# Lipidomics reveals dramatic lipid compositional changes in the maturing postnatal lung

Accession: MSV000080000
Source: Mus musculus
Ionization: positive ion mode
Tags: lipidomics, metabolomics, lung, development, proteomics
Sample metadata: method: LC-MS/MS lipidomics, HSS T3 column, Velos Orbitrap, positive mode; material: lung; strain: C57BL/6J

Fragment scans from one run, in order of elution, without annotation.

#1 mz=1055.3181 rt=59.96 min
s (above 30% of base peak): m/z 433.260 1037.664
m (5-30%): m/z 307.229 406.206 415.287 446.431 501.366 505.308 645.687 670.486 671.679 730.434 743.486 795.926 800.380 828.722 829.877 917.544 937.851 1018.958
w (below 5%): m/z 457.372 541.433 623.418 666.601 789.402 807.604 817.641 994.988

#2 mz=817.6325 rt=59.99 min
s (above 30% of base peak): m/z 184.072
m (5-30%): m/z 185.075 186.076
w (below 5%): m/z 124.999 187.080

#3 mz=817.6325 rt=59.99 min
s (above 30% of base peak): m/z 184.029 185.032
m (5-30%): m/z 186.025 758.474
w (below 5%): m/z 774.488 795.478 799.764

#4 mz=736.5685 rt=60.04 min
s (above 30% of base peak): m/z 184.072
m (5-30%): m/z 185.075 186.076
w (below 5%): m/z 124.999 294.313 612.558

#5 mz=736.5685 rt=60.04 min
s (above 30% of base peak): m/z 184.008 185.004
m (5-30%): m/z 186.040 612.601

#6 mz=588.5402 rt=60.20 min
s (above 30% of base peak): m/z 262.178 553.620 570.567 571.566
m (5-30%): m/z 280.184 313.314 314.228 315.289 558.653
w (below 5%): m/z 250.220 263.140 264.287

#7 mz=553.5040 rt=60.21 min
s (above 30% of base peak): m/z 239.176 240.172 553.508
m (5-30%): m/z 123.022 241.165
w (below 5%): m/z 124.065 125.056 126.056 137.116 138.063 139.128 151.133 152.147 165.112 166.115 221.166 222.203 223.208 297.254 298.201

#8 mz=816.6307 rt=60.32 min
s (above 30% of base peak): m/z 183.994
m (5-30%): m/z 184.980 185.990
w (below 5%): m/z 631.623 798.838

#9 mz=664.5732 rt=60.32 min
s (above 30% of base peak): m/z 496.266 552.328 646.608
m (5-30%): m/z 184.072 264.266 280.262 282.277 298.271 300.287 318.297 495.261 551.325 608.390 628.597
w (below 5%): m/z 95.085 109.100 262.251 265.249 314.269 347.323 369.297

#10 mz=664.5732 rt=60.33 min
s (above 30% of base peak): m/z 608.393 646.640 647.542
m (5-30%): m/z 314.206 390.326 391.267 552.357 607.376 629.546
w (below 5%): m/z 313.301 315.192 316.264 369.320 389.198 628.627 648.303

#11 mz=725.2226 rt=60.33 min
s (above 30% of base peak): m/z 364.287 365.270 576.581 601.528
m (5-30%): m/z 183.982 265.193 287.306 361.176 362.344 387.413 415.194 426.364 575.426 577.187 578.600 627.544 665.678 666.555 681.495 682.518 707.681 708.790
w (below 5%): m/z 184.993 410.473 422.316 452.367 654.761 706.605

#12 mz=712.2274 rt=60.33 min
s (above 30% of base peak): m/z 266.282 294.313

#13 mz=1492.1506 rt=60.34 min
s (above 30% of base peak): m/z 704.670 706.578 707.615 719.859 730.506 732.631 734.689 758.650 760.484 772.698 773.708 787.126 901.635 1432.775
m (5-30%): m/z 496.413 678.507 699.457 703.654 721.118 733.661 744.570 748.792 789.694 891.049 954.886 956.885 1307.947 1474.319

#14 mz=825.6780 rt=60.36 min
s (above 30% of base peak): m/z 183.989 684.601
m (5-30%): m/z 683.711 807.684
w (below 5%): m/z 184.978 766.604

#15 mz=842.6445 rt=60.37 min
s (above 30% of base peak): m/z 184.025
m (5-30%): m/z 184.992 186.037 657.728
w (below 5%): m/z 783.582 799.478 824.609

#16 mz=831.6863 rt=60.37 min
s (above 30% of base peak): m/z 183.964
m (5-30%): m/z 185.015 416.242 446.276 447.296 448.349 691.595 773.513 814.596
w (below 5%): m/z 385.230 386.297 387.257 417.334 649.600 663.666

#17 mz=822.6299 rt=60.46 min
s (above 30% of base peak): m/z 183.995 681.575 762.579 763.593
m (5-30%): m/z 582.424
w (below 5%): m/z 184.899 554.365 638.665 639.603 764.437

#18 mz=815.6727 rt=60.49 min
s (above 30% of base peak): m/z 183.957
m (5-30%): m/z 184.957 186.048 797.645

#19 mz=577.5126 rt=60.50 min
s (above 30% of base peak): m/z 265.183 577.504
m (5-30%): m/z 135.139 239.156 247.212 313.223 321.232
w (below 5%): m/z 123.043 125.084 137.061 139.078 149.037 151.126 163.097 177.137 191.188 221.212 237.185 266.042 295.303 297.249 303.322 503.593 521.525 559.553

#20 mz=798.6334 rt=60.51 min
s (above 30% of base peak): m/z 183.996 657.547
m (5-30%): m/z 738.593 739.545
w (below 5%): m/z 615.564

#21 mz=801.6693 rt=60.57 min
s (above 30% of base peak): m/z 183.996
m (5-30%): m/z 185.000 186.008 783.602

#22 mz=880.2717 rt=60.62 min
s (above 30% of base peak): m/z 237.077
m (5-30%): m/z 184.072 238.078 239.074 311.095
w (below 5%): m/z 163.059 223.061 312.095

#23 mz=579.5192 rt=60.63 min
s (above 30% of base peak): m/z 579.516
m (5-30%): m/z 239.175 240.176 247.180 248.189 265.191 266.184 267.179 313.239 314.200 315.281
w (below 5%): m/z 122.059 123.010 135.017 136.016 137.133 149.128 150.172 151.117 152.093 241.198 249.263 295.292 309.375 321.283 322.320 323.357 505.600

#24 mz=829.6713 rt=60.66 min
s (above 30% of base peak): m/z 184.008
m (5-30%): m/z 465.355 646.697 770.689 811.649
w (below 5%): m/z 185.080 607.169 769.868 786.487

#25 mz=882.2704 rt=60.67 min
s (above 30% of base peak): m/z 237.077 238.078 239.074
m (5-30%): m/z 184.072 223.062 225.055 240.075
w (below 5%): m/z 163.059 224.063 241.070 311.093

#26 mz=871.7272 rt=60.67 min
s (above 30% of base peak): m/z 184.010 686.708 811.554 812.576 813.621
m (5-30%): m/z 185.106 238.987 550.578 604.733 685.548 688.582 689.584 795.770 853.721 854.665
w (below 5%): m/z 453.314 479.312 586.485 599.557 665.670 730.434 770.653 773.483 793.644 827.714 828.669 835.679 855.512

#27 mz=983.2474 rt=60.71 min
s (above 30% of base peak): m/z 267.040 281.072 297.132 325.104 341.014 341.978 342.896 355.099 356.080 357.036 371.058 372.015 373.086 429.239 430.138 445.063 446.146 447.067 505.220 519.224 703.406
m (5-30%): m/z 223.016 268.025 283.204 326.905 431.080 521.109 966.654

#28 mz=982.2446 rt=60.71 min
s (above 30% of base peak): m/z 281.091 341.046 355.076 371.046 429.068 445.061
m (5-30%): m/z 251.014 265.077 266.929 297.119 325.044 503.119 518.425 519.139 521.119 798.643 799.702
w (below 5%): m/z 221.019 248.957 267.706 282.991 299.112 331.205 371.867 430.147 446.055 652.418 963.303

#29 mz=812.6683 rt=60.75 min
s (above 30% of base peak): m/z 184.033 753.667
m (5-30%): m/z 185.066 618.535 671.550 773.704 782.858 794.645
w (below 5%): m/z 605.503 627.469 752.553 795.661

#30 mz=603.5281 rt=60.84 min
s (above 30% of base peak): m/z 265.210 339.289 603.522
m (5-30%): m/z 135.036 149.065 247.244 287.140 321.230 511.553 529.476 547.475 585.487
w (below 5%): m/z 151.090 163.081 165.071 177.184 191.220 237.251 266.086 303.304 323.303 337.217 363.348 584.709

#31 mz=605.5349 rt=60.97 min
s (above 30% of base peak): m/z 265.164 266.176 531.436 587.584
m (5-30%): m/z 135.066 149.096 247.141 248.148 249.236 264.193 267.193 287.281 288.214 321.221 322.245 323.335 339.240 340.243 341.340 364.356 513.501 530.537 549.601 575.665 586.624
w (below 5%): m/z 151.060 365.270 548.788

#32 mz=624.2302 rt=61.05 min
s (above 30% of base peak): m/z 149.044 221.083 225.041 239.093 299.060
m (5-30%): m/z 167.054 227.020 281.049 295.101
w (below 5%): m/z 95.085 97.101 109.101 209.008 285.008 355.067 359.028 369.119

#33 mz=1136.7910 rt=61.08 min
s (above 30% of base peak): m/z 632.591 1118.731
m (5-30%): m/z 650.706 956.700 974.757
w (below 5%): m/z 264.281 614.685 794.762 812.672 1119.747

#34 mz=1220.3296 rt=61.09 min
s (above 30% of base peak): m/z 814.096 1186.213
m (5-30%): m/z 325.129 340.872 429.088 430.102 445.182 568.525 604.700 608.355 631.902 806.337 816.681 827.231 827.997 936.871 951.879 966.593 1090.910 1103.158 1108.972 1169.160 1185.313 1204.933
w (below 5%): m/z 600.186 612.735 993.037

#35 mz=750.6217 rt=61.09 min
s (above 30% of base peak): m/z 184.072
m (5-30%): m/z 185.075 186.076 626.580
w (below 5%): m/z 146.981

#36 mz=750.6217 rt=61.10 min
s (above 30% of base peak): m/z 184.004 626.566
m (5-30%): m/z 185.014 185.956 364.295
w (below 5%): m/z 387.267 390.316 609.542 627.489 732.505

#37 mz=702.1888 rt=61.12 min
s (above 30% of base peak): m/z 209.047 211.026 223.062 225.041 227.021 267.070 269.013 283.029 285.008 285.044 299.060 327.036 341.052 359.026
m (5-30%): m/z 149.044 221.083 266.997 267.034 271.029 281.049 313.022 339.287 342.996 344.976 355.068 401.011 415.035 418.992

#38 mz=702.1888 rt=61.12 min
s (above 30% of base peak): m/z 206.994 252.942 266.956 327.003 341.009 400.967 475.008
m (5-30%): m/z 192.930 220.974 281.000 312.968 339.232 355.037 364.237 383.327 386.972 390.310 414.996 429.059 460.911 488.980 549.077 684.612
w (below 5%): m/z 208.889 268.970 285.029 535.075 685.627

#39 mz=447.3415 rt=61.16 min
s (above 30% of base peak): m/z 141.077 289.092 307.151
m (5-30%): m/z 99.094 148.973 431.106
w (below 5%): m/z 83.103 167.035 184.082 429.472 430.489

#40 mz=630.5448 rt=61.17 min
s (above 30% of base peak): m/z 313.230 387.266 389.290 611.570 612.595
m (5-30%): m/z 201.136 215.136 287.242 288.284 295.232 314.214 342.303 343.302 388.281 390.277 537.521
w (below 5%): m/z 229.173 264.276 269.209 270.194 271.209 289.215 296.246 331.239 341.292 369.273 538.581 613.308

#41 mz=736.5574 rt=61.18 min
s (above 30% of base peak): m/z 184.072
m (5-30%): m/z 185.075 186.076
w (below 5%): m/z 124.999 264.266 413.812

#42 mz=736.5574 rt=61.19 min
s (above 30% of base peak): m/z 184.011 184.975
m (5-30%): m/z 186.003 264.273 612.587
w (below 5%): m/z 254.992 426.361

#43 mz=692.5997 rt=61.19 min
s (above 30% of base peak): m/z 183.986 409.224 674.585
m (5-30%): m/z 341.343 353.167 387.336 551.423 657.651 675.622
w (below 5%): m/z 342.286 343.310 361.364 383.179 407.203 436.250 568.587 593.969 632.554 633.561 636.504 643.536 658.614 661.691

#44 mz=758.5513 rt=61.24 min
s (above 30% of base peak): m/z 184.021 617.594
m (5-30%): m/z 365.327 366.261 392.346 393.317 394.276 420.317 421.296 422.295 740.607
w (below 5%): m/z 337.342 338.248 364.306 390.275 391.237 618.562

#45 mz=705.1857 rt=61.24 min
s (above 30% of base peak): m/z 184.072
m (5-30%): m/z 149.044 185.076 223.062 224.062 225.042 227.021 283.029 284.029
w (below 5%): m/z 209.046 212.025 213.023 226.041 247.054 269.010 270.012 271.009 285.009 285.025 286.006 287.002 287.044 342.027 348.009 359.024 376.651 533.005 547.045

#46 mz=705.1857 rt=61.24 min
s (above 30% of base peak): m/z 183.999 266.974 392.327
m (5-30%): m/z 207.012 207.962 209.091 252.979 253.949 254.984 268.003 268.966 270.046 327.079 328.101 329.072 330.049 341.034 342.088 342.977 344.063 393.337 401.085 402.131 402.992 404.077 417.106 478.109 687.629

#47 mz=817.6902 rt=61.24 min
s (above 30% of base peak): m/z 184.072 185.075
m (5-30%): m/z 186.076 187.080
w (below 5%): m/z 124.999

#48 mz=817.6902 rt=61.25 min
s (above 30% of base peak): m/z 184.032 184.995 185.993
m (5-30%): m/z 187.110 758.638 799.801
w (below 5%): m/z 563.143 634.556 757.535 774.591 795.938 797.685 799.141 800.611

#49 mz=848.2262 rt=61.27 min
s (above 30% of base peak): m/z 237.025
m (5-30%): m/z 184.007 206.958 311.038 355.021 371.022 429.032 445.051 459.112 707.567 788.660
w (below 5%): m/z 266.931 341.084 385.066 503.138 533.152 789.639

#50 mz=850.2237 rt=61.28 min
s (above 30% of base peak): m/z 184.072 237.077
m (5-30%): m/z 185.075 238.078 239.074
w (below 5%): m/z 124.999 311.097 313.091 357.067

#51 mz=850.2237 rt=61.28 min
s (above 30% of base peak): m/z 184.015 237.019 238.009
m (5-30%): m/z 207.063 238.987 311.050 313.134 355.045 356.094 357.109 371.149 372.099 373.032 385.123 431.077 445.053 446.168 447.091 708.628 709.677 791.594
w (below 5%): m/z 267.039 312.093 343.019 429.115 459.089 461.195 535.195
